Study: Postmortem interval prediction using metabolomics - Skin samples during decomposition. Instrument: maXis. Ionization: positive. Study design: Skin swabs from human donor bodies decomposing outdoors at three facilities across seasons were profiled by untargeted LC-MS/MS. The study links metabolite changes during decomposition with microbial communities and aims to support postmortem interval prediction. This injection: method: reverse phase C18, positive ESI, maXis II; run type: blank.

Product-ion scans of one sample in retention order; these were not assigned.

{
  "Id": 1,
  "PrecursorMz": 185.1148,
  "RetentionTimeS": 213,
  "mzs": [139.1150,161.1038,163.0543,163.1174,165.1113,167.1104,181.0937,181.1316,185.1127],
  "intensities": [13,12,6,21,5,8,9,16,100]
}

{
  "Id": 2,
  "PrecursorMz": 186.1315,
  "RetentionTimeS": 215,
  "mzs": [107.0869,127.0862,139.1118,139.9888,141.0974,145.8458,149.1314,149.1494,163.0539,163.1113,164.1176,170.0601,181.1201,182.1168,183.1305,186.1280],
  "intensities": [12,13,18,9,11,3,11,6,10,22,7,13,18,7,9,100]
}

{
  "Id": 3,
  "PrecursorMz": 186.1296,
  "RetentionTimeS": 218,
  "mzs": [127.0785,127.0979,163.1140,164.1201,167.0666,168.1101,181.0063,181.1260,182.1343,186.1266],
  "intensities": [16,27,100,19,22,15,8,21,15,83]
}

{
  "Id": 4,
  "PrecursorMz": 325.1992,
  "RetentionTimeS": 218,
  "mzs": [89.0602,143.0840,149.0639,163.0814,189.0886,199.1718,227.0265,247.2182,265.2453,267.0467,279.1019,283.2645,285.0075,285.2776,297.1470,305.0799,308.1795,309.2069,323.0750,323.1383,325.1951],
  "intensities": [20,16,13,12,19,11,9,20,9,12,15,18,11,6,14,14,23,13,20,10,100]
}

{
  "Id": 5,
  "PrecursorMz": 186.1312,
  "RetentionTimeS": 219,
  "mzs": [105.0354,107.0870,127.0767,162.9452,163.1138,180.0124,181.1266,181.9284],
  "intensities": [14,17,16,18,100,19,42,12]
}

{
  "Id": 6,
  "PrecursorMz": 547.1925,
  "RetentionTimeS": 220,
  "mzs": [232.9960,233.0376,233.0757,234.0833,337.0043,337.1031,338.0356,338.1064,339.1081,339.2253,367.1039],
  "intensities": [1,2,11,2,2,100,2,14,2,1,1]
}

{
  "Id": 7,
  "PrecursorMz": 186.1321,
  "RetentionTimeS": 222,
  "mzs": [110.0662,124.0801,127.0904,145.1012,161.1046,163.1178,164.1148,181.0391,181.1306],
  "intensities": [28,22,34,22,25,100,50,19,41]
}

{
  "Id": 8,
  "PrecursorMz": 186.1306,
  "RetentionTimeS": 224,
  "mzs": [95.0869,127.0847,140.1139,145.1068,149.1298,159.9262,160.9937,163.1153,163.9110,164.0473,164.1222,169.0903,181.0529,181.1303,186.1307],
  "intensities": [13,9,16,8,8,4,8,51,6,2,25,17,8,35,100]
}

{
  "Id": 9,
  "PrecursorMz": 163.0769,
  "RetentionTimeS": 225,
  "mzs": [101.9883,105.0334,106.0357,107.0724,145.0905,163.0795],
  "intensities": [7,44,6,11,8,100]
}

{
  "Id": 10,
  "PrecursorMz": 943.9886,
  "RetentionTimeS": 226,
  "mzs": [195.0943,230.0078,252.0577,261.1263,329.1145,337.1109,337.1955,365.1479,382.0531,391.0928,393.1496,422.1087,553.2243,565.9462,606.9562,629.2947,631.1596,659.1155,663.0982,664.3555,774.9073,943.9976],
  "intensities": [12,2,13,9,7,12,6,7,7,3,5,4,9,6,8,4,4,5,3,5,6,100]
}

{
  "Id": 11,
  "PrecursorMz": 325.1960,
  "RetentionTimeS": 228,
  "mzs": [105.0329,123.0770,129.0854,186.1375,199.1793,200.0510,213.1860,232.0263,259.0395,265.2383,275.1397,283.2652,285.2771,286.1471,323.1926],
  "intensities": [19,70,55,68,54,57,47,15,58,64,46,36,100,83,64]
}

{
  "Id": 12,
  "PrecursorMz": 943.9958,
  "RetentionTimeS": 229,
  "mzs": [250.1244,254.9677,306.1901,337.1047,338.1112,339.2231,353.2106,365.1382,385.2834,398.1720,405.0052,418.8192,509.0892,585.2791,595.3350,605.9512,607.2950,611.2589,622.0097,633.0410,657.9435,663.3431,790.9318,844.1089,902.9771,922.0435,923.1887,943.9898],
  "intensities": [9,3,6,5,6,6,9,9,4,3,6,10,6,6,7,3,5,2,5,4,5,4,8,6,4,7,6,100]
}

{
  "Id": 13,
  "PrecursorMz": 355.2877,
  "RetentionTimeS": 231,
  "mzs": [105.0359,222.0461,233.0824,259.3092,295.1433,299.0986,303.1808,325.1991,335.2412,351.0732,355.2866],
  "intensities": [15,13,9,5,12,11,17,15,14,13,100]
}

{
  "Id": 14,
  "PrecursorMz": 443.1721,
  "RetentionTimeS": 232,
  "mzs": [88.8885,123.1194,179.0547,180.0748,193.1150,216.0093,224.9290,231.0447,231.1830,232.9987,233.0766,234.0851,261.1035,278.7419,303.0410,315.0874,315.8727,322.2287,323.2379,333.0943,339.2265,371.0793,373.8987,382.0606,390.1099,390.1909,418.0905,441.0664],
  "intensities": [7,8,6,7,7,5,7,10,5,13,100,21,10,8,6,4,7,6,6,8,3,3,7,5,2,6,6,5]
}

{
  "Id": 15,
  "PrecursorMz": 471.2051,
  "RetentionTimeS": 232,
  "mzs": [177.0077,233.0567,233.0852,244.1206,245.0542,259.0965,261.0479,261.1028,261.1413,262.1161,290.8658,299.1650,313.0859,320.0891,334.0833,337.1059,427.2824,433.0563],
  "intensities": [33,27,50,17,26,17,16,100,18,37,14,21,15,23,18,7,17,22]
}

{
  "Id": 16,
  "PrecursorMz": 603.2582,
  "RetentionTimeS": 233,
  "mzs": [107.0406,225.0358,239.0527,261.0226,261.0512,261.1115,262.1060,263.1230,267.1564,289.1574,307.1674,337.0980,339.0983,339.2179,339.7533,341.2519,365.0342,365.1360,366.0245,366.1303,368.1018,393.0560,397.8728,407.0201,408.0454,409.0129,409.0409,410.0571,448.0782,485.1516,507.7589,563.0517,565.9335,599.2992],
  "intensities": [7,10,7,5,7,39,13,9,6,3,6,39,5,5,2,2,7,100,12,23,3,3,4,3,4,5,6,5,4,5,5,9,9,4]
}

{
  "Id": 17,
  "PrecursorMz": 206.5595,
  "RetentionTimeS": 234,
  "mzs": [105.0357,111.1182,131.0722,149.0954,150.9798,160.9998,162.0092,181.0146,187.1063,197.9693,201.0516],
  "intensities": [100,31,18,15,4,15,25,13,17,14,4]
}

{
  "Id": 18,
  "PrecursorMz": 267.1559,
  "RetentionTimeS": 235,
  "mzs": [175.0715,209.1188,243.0517,247.2152,249.1427,251.1945,265.1376,265.2466,267.1530],
  "intensities": [14,12,11,18,4,22,10,22,100]
}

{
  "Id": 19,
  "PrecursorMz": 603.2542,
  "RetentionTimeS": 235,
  "mzs": [198.9973,232.9748,261.0689,261.1139,262.1009,272.9517,289.1490,301.9169,303.0772,305.0390,307.1628,336.2572,337.0747,337.1043,339.2250,340.2216,365.0364,365.1132,365.1407,366.1366,367.0646,367.1457,392.1192,407.0299,408.0786,409.0095,409.0404,410.0439,411.1607,423.1461,445.2356,447.1002,452.0832,467.2216,579.2195,581.2617],
  "intensities": [6,6,4,47,5,6,9,9,8,9,7,5,9,41,4,3,7,52,100,27,10,10,8,4,4,5,5,3,8,4,10,6,2,5,4,4]
}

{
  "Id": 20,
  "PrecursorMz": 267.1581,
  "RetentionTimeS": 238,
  "mzs": [99.0421,105.0252,246.0514,248.1625,251.1792,265.2527,267.1553],
  "intensities": [3,7,3,4,4,5,100]
}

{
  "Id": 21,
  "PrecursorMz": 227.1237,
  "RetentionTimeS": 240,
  "mzs": [105.0103,105.0352,127.0759,149.0371,149.0619,157.0892,158.9566,173.9958,179.9901,182.7857,200.9656,209.1604,211.0966,212.0893,227.1233],
  "intensities": [6,10,4,9,13,13,7,2,6,4,8,22,7,11,100]
}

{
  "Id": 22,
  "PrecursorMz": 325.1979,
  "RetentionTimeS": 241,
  "mzs": [100.0785,105.0234,105.0379,125.0986,149.1192,153.0646,171.1083,173.9985,180.1857,183.0691,193.0949,215.0033,252.2454,261.0335,265.2473,274.0941,283.2075,283.2665,284.2578,291.2017,303.0238,303.3065,323.1292,323.1844],
  "intensities": [62,60,55,64,82,54,37,58,57,49,31,37,67,43,100,27,14,38,30,34,36,51,65,28]
}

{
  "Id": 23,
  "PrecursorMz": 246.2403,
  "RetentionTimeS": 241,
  "mzs": [89.0185,106.0899,124.0900,182.9717,203.0231,206.1318,223.9633,246.2381],
  "intensities": [9,13,7,5,5,5,6,100]
}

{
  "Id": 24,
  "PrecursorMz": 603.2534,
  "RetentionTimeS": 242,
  "mzs": [179.0002,216.0335,227.0620,233.0759,237.1009,261.0691,261.1128,262.1133,265.0815,291.1262,291.1606,293.0368,295.2028,303.1613,305.1382,307.1646,337.0544,337.1025,338.1013,362.0934,363.9679,365.0669,365.1370,366.1375,367.1223,367.1548,391.0689,391.1606,408.9827,409.0733,431.0723,444.1891,454.9263,563.1826,568.0978,601.0391],
  "intensities": [4,3,3,5,4,4,20,8,4,4,4,4,5,5,3,3,3,14,3,3,4,5,100,31,4,4,4,3,3,5,3,4,3,3,3,3]
}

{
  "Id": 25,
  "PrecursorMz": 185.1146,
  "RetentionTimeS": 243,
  "mzs": [89.0361,149.0628,149.0984,159.9757,161.1010,161.9728,163.0665,163.0931,163.1185,164.1057,167.0695,174.9751,180.0238,181.0426,181.0791,181.1284,182.1145,185.1114],
  "intensities": [7,6,8,4,6,6,8,6,14,4,7,6,1,9,5,5,4,100]
}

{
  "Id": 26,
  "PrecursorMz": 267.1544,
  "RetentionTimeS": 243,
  "mzs": [96.1296,105.0690,119.0528,173.7946,189.0996,207.1726,237.1184,240.2398,249.1520,251.1884,265.1668],
  "intensities": [21,66,59,63,66,86,53,71,53,100,50]
}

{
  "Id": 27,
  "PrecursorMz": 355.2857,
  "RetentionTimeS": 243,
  "mzs": [105.0258,106.0137,149.0568,227.1162,333.0477,347.0399,353.0563,353.0929,355.2903],
  "intensities": [27,25,5,32,18,27,19,21,100]
}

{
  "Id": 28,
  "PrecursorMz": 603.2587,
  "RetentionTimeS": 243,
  "mzs": [227.0607,261.1109,262.1157,265.1459,286.0673,286.1749,286.9035,290.9770,291.1490,306.9419,313.0554,313.0783,327.1320,327.2332,336.8308,337.1031,339.2278,353.1013,357.1035,362.9948,365.0543,365.1320,365.4475,366.0348,366.1083,366.1520,366.8448,367.1377,390.0512,397.0656,408.0556,409.0184,409.0449,411.0594,538.0855,600.1125],
  "intensities": [7,40,7,4,8,9,8,7,11,7,5,4,6,8,6,22,7,9,7,7,6,100,4,10,21,38,9,15,12,8,4,6,9,5,4,4]
}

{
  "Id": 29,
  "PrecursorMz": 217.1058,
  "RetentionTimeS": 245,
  "mzs": [98.0971,105.0352,119.0056,160.9955,193.0083,197.0167,217.1060],
  "intensities": [10,93,17,13,16,9,100]
}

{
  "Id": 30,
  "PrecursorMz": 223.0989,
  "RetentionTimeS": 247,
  "mzs": [123.1179,207.0834,223.0957],
  "intensities": [8,20,100]
}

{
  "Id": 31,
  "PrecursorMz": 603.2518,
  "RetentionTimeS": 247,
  "mzs": [166.9983,233.0892,233.1314,234.0793,236.9675,243.0988,261.0327,261.1152,262.1130,264.0630,278.1984,289.2756,301.1225,321.2016,333.2571,337.0832,337.1164,341.2549,355.0821,364.8405,365.0904,365.1360,365.2393,366.0980,366.1385,367.1649,381.7393,385.0214,407.0567,409.0275,409.0584,433.9229,442.8537,478.9606,503.2707,601.0298],
  "intensities": [6,9,4,3,4,3,5,41,4,5,5,9,6,6,2,9,10,5,6,6,17,100,3,11,15,6,2,2,11,4,5,3,3,4,3,7]
}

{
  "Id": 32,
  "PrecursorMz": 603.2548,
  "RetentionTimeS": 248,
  "mzs": [149.0532,160.9899,195.0147,243.1002,260.9681,261.0565,261.1126,262.1077,288.1197,337.1154,337.2035,339.2065,355.1956,364.1354,365.0378,365.0703,365.1385,366.0729,366.1366,367.1419,388.9727,392.0294,393.8179,395.0230,408.0857,409.0526,413.1172,414.0678,429.0923,448.1028,491.0950,523.1264,541.2701,556.2809,558.9487,570.2223],
  "intensities": [6,8,3,7,7,4,31,8,4,13,6,5,5,6,2,5,100,5,15,4,4,3,3,5,8,10,5,3,4,4,2,4,5,5,3,3]
}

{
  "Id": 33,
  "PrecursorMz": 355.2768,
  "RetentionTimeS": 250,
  "mzs": [175.1165,245.0877,271.1222,285.1320,307.1842,309.1682,313.0491,313.0950,331.0602,353.1055,353.1893,353.2394,353.3602,355.2805],
  "intensities": [6,17,17,13,12,3,7,9,9,20,7,10,16,100]
}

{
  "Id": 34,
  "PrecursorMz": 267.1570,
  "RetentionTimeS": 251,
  "mzs": [117.9730,221.0206,225.0724,231.1321,249.1541,250.0884,251.2236,265.1470,267.1552],
  "intensities": [29,32,21,22,18,15,32,14,100]
}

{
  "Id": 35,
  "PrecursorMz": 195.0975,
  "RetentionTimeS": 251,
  "mzs": [135.0231],
  "intensities": [100]
}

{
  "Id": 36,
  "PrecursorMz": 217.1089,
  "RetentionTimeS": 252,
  "mzs": [104.9966,105.0324,111.0849,161.0860,178.9936,197.0129,201.1590,207.0027,215.0155,217.1053],
  "intensities": [11,100,11,14,9,8,8,14,12,45]
}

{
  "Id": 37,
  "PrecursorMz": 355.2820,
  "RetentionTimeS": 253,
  "mzs": [105.0221,105.0403,233.0710,265.2569,267.0609,285.0425,295.1635,339.0929,353.2710],
  "intensities": [55,60,58,31,74,100,27,44,90]
}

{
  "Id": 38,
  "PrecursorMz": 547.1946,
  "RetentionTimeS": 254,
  "mzs": [180.9598,233.0787,234.0797,235.0992,305.1351,307.1103,336.3980,337.0081,337.1045,338.1081,339.1192,423.2771],
  "intensities": [1,19,2,1,1,1,1,4,100,21,4,1]
}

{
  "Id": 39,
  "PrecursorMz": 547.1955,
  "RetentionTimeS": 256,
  "mzs": [233.0768,261.1133,337.0264,337.1041,338.1078,339.1059,340.0741,493.9998,526.9951],
  "intensities": [12,1,4,100,17,3,1,1,1]
}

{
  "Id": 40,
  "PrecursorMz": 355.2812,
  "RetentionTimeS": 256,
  "mzs": [149.0630,222.0489,230.1129,239.1451,285.1546,316.9968,338.1331,353.2452,355.2824],
  "intensities": [13,4,11,12,11,7,15,3,100]
}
